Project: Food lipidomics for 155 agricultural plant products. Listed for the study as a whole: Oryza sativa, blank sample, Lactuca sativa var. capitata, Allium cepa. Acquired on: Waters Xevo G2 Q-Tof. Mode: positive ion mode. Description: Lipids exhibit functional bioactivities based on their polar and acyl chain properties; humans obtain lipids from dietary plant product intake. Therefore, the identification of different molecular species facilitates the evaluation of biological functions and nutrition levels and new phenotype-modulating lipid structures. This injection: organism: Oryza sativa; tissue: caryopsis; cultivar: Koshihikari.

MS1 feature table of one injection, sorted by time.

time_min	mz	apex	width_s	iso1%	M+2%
11.68	183.108	7.8e2	2	-	-
11.68	267.152	6.1e2	3	-	-
11.68	211.133	8.3e2	4	-	-
11.69	444.399	8.8e2	3	-	-
11.69	114.090	7.1e2	5	-	-
11.70	193.148	9.2e2	4	-	-
11.70	129.103	1.8e3	15	-	-
11.70	420.320	1.7e3	8	-	-
11.71	399.342	9.7e2	3	-	-
11.71	229.143	6.3e2	3	-	-
11.71	227.136	7.7e2	2	-	-
11.72	1028.960	6.9e2	6	-	-
11.72	155.105	8.2e2	2	-	-
11.72	167.108	6.0e2	10	-	-
11.73	211.126	7.8e2	2	-	-
11.73	393.279	6.5e2	2	-	-
11.74	195.127	7.5e2	3	-	-
11.74	125.931	6.6e2	2	-	-
11.74	129.106	1.3e3	1	-	-
11.74	399.348	1.2e3	3	29	-
11.74	371.309	1.0e3	6	-	-
11.74	309.230	9.7e2	2	-	-
11.75	190.956	1.7e3	6	-	-
11.75	371.320	9.0e2	2	-	-
11.75	188.956	1.3e3	3	-	-
11.75	183.104	1.1e3	10	-	-
11.75	199.171	6.4e2	3	-	-
11.75	444.404	1.1e3	5	-	-
11.75	517.295	1.0e3	2	-	-
11.75	209.115	6.7e2	2	-	-
11.76	992.947	1.3e3	1	-	-
11.76	109.101	8.0e2	1	-	-
11.76	267.154	6.5e2	2	-	-
11.77	420.324	1.6e3	4	-	-
11.77	371.328	7.7e2	2	-	-
11.77	229.143	6.0e2	6	-	-
11.77	169.084	1.1e3	2	-	-
11.77	449.337	7.9e2	3	-	-
11.77	782.719	6.3e2	3	-	-
11.78	1016.971	9.3e2	2	-	-
11.78	269.139	6.8e2	3	-	-
11.78	129.104	1.2e3	2	-	-
11.78	413.266	7.8e2	7	-	-
11.79	384.348	6.1e2	2	-	-
11.79	211.134	1.0e3	4	-	-
11.79	371.316	9.8e2	4	-	-
11.79	185.120	8.5e2	5	-	-
11.79	822.757	7.5e2	2	-	-
11.79	964.938	6.9e2	3	-	-
11.79	123.082	6.8e2	1	-	-
11.79	253.180	6.1e2	3	-	-
11.80	190.959	1.5e3	7	-	-
11.80	164.962	6.3e2	4	-	-
11.80	155.106	6.3e2	2	-	-
11.80	221.118	6.2e2	2	-	-
11.81	188.960	1.7e3	12	-	-
11.81	1018.966	1.6e3	2	-	-
11.81	427.377	1.8e3	5	-	-
11.81	449.333	9.3e2	2	-	-
11.82	237.149	7.8e2	2	-	-
11.82	195.136	1.0e3	1	-	-
11.82	205.088	8.7e2	2	-	-
11.82	1032.970	8.5e2	6	-	-
11.82	1057.973	7.8e2	3	-	-
11.83	151.101	1.1e3	3	-	-
11.83	183.104	7.3e2	2	-	-
11.83	116.108	7.0e2	1	-	-
11.83	123.932	6.0e2	2	-	-
11.84	420.319	1.4e3	2	-	-
11.84	211.132	8.8e2	2	-	-
11.84	139.044	8.6e2	2	-	-
11.84	399.347	1.5e3	12	26	-
11.84	115.075	6.6e2	1	-	-
11.85	444.400	1.1e3	3	-	-
11.85	239.128	6.2e2	1	-	-
11.85	874.792	8.7e2	3	-	-
11.85	155.106	6.7e2	1	-	-
11.85	102.092	6.4e2	4	-	-
11.86	449.339	8.4e2	2	-	-
11.86	1031.951	1.1e3	2	-	-
11.86	255.156	8.2e2	4	-	-
11.86	1031.973	8.9e2	2	-	-
11.86	450.337	7.6e2	2	-	-
11.86	237.144	6.6e2	2	-	-
11.87	428.374	7.1e2	3	-	-
11.87	227.129	1.5e3	16	-	-
11.87	1022.913	7.5e2	4	-	-
11.87	195.142	6.4e2	2	-	-
11.87	996.887	6.3e2	3	-	-
11.88	413.271	7.8e2	1	-	-
11.88	1059.007	7.6e2	2	-	-
11.88	900.810	6.1e2	2	-	-
11.88	1057.979	1.5e3	6	-	-
11.88	399.338	1.1e3	2	-	-
11.89	241.141	6.8e2	2	-	-
11.89	267.143	6.2e2	2	-	-
11.89	1022.926	6.5e2	2	-	-
11.89	1021.906	1.4e3	7	-	-
11.89	1058.984	1.2e3	7	-	-
11.89	1044.997	9.5e2	3	-	-
11.89	171.133	6.5e2	2	-	-
11.91	129.102	1.7e3	7	-	-
11.91	193.144	1.3e3	9	-	-
11.91	207.159	6.5e2	7	-	-
11.91	992.921	7.6e2	1	-	-
11.92	420.315	1.8e3	3	-	-
11.92	171.148	1.7e3	4	-	-
11.92	995.887	7.8e2	2	-	-
11.92	193.125	6.5e2	2	-	-
11.93	157.090	6.3e2	3	-	-
11.93	309.224	7.6e2	7	-	-
11.93	237.171	6.9e2	3	-	-
11.93	167.109	6.1e2	4	-	-
11.93	1058.970	8.3e2	3	-	-
11.93	413.267	7.8e2	3	-	-
11.93	1019.949	6.8e2	3	-	-
11.93	167.105	6.8e2	3	-	-
11.93	177.050	6.2e2	2	-	-
11.94	1042.971	6.5e2	2	59	-
11.94	197.121	6.5e2	2	-	-
11.94	195.128	6.6e2	3	-	-
11.95	195.117	8.3e2	1	-	-
11.95	991.927	6.0e2	1	-	-
11.95	207.154	6.8e2	4	-	-
11.95	171.105	6.1e2	2	-	-
11.96	169.087	1.2e3	7	-	-
11.96	371.314	9.8e2	4	-	-
11.96	293.199	7.5e2	2	-	-
11.96	241.146	6.2e2	1	-	-
11.97	428.375	6.5e2	2	-	-
11.97	1021.918	8.5e2	2	-	-
11.98	1043.970	7.6e2	3	-	-
11.98	155.107	8.7e2	4	-	-
11.99	151.097	1.1e3	16	-	-
11.99	185.079	9.0e2	2	-	-
11.99	1195.111	7.2e2	5	-	-
11.99	444.406	9.1e2	2	-	-
12.00	244.190	6.7e2	2	-	-
12.01	477.366	6.8e2	6	-	-
12.01	100.077	6.2e2	1	-	-
12.01	225.110	6.1e2	6	-	-
12.01	449.338	1.1e3	5	-	-
12.01	253.143	6.8e2	1	-	-
12.02	399.353	7.6e2	3	-	-
12.02	441.300	7.5e2	5	-	-
12.02	371.323	7.4e2	2	-	-
12.02	229.142	6.4e2	3	-	-
12.02	227.127	1.2e3	3	-	-
12.02	117.092	6.2e2	3	-	-
12.03	188.958	1.6e3	7	-	-
12.03	288.188	6.1e2	2	-	-
12.03	129.104	1.7e3	19	-	-
12.03	199.164	8.8e2	1	-	-
12.03	171.105	6.6e2	5	-	-
12.03	1021.904	9.7e2	2	-	-
12.03	371.318	8.0e2	2	-	-
12.03	237.172	6.9e2	3	-	-
12.04	1043.961	1.4e3	3	-	-
12.04	225.114	8.9e2	7	-	-
12.05	205.085	9.7e2	1	-	-
12.05	155.108	9.5e2	2	-	-
12.05	229.197	6.6e2	5	-	-
12.05	1068.976	6.1e2	5	-	-
12.07	1084.010	1.1e3	1	-	-
12.07	101.061	6.1e2	4	-	-
12.07	116.107	8.1e2	2	-	-
12.08	449.322	9.1e2	2	-	-
12.08	267.150	6.4e2	3	-	-
12.08	213.120	6.1e2	2	-	-
12.08	399.348	1.3e3	8	30	-
12.08	260.150	6.8e2	6	-	-
12.09	157.090	7.9e2	3	-	-
12.09	207.155	6.6e2	2	-	-
12.09	195.120	6.3e2	4	-	-
12.10	449.336	1.0e3	5	-	-
12.10	211.133	8.7e2	2	-	-
12.10	102.093	6.9e2	9	-	-
12.10	450.351	6.1e2	2	-	-
12.11	237.176	7.1e2	2	-	-
12.11	181.086	7.1e2	1	-	-
12.11	205.086	7.0e2	2	-	-
12.11	427.382	1.8e3	1	-	-
12.11	171.147	1.5e3	3	-	-
12.12	485.432	6.3e2	2	-	-
12.12	902.824	6.6e2	3	-	-
12.13	283.264	6.6e2	2	-	-
12.13	226.179	6.4e2	3	-	-
12.13	229.139	8.2e2	2	-	-
12.13	167.107	7.5e2	3	-	-
12.14	188.960	1.7e3	6	-	-
12.14	371.318	1.1e3	5	-	-
12.14	838.770	8.0e2	2	-	-
12.14	199.170	8.0e2	4	-	-
12.14	155.110	7.1e2	4	-	-
12.15	449.330	8.2e2	1	-	-
12.15	428.378	6.8e2	9	-	-
12.15	169.087	1.5e3	5	-	-
12.15	444.402	1.3e3	2	-	-
12.15	102.091	1.0e3	4	-	-
12.16	211.131	9.2e2	3	-	-
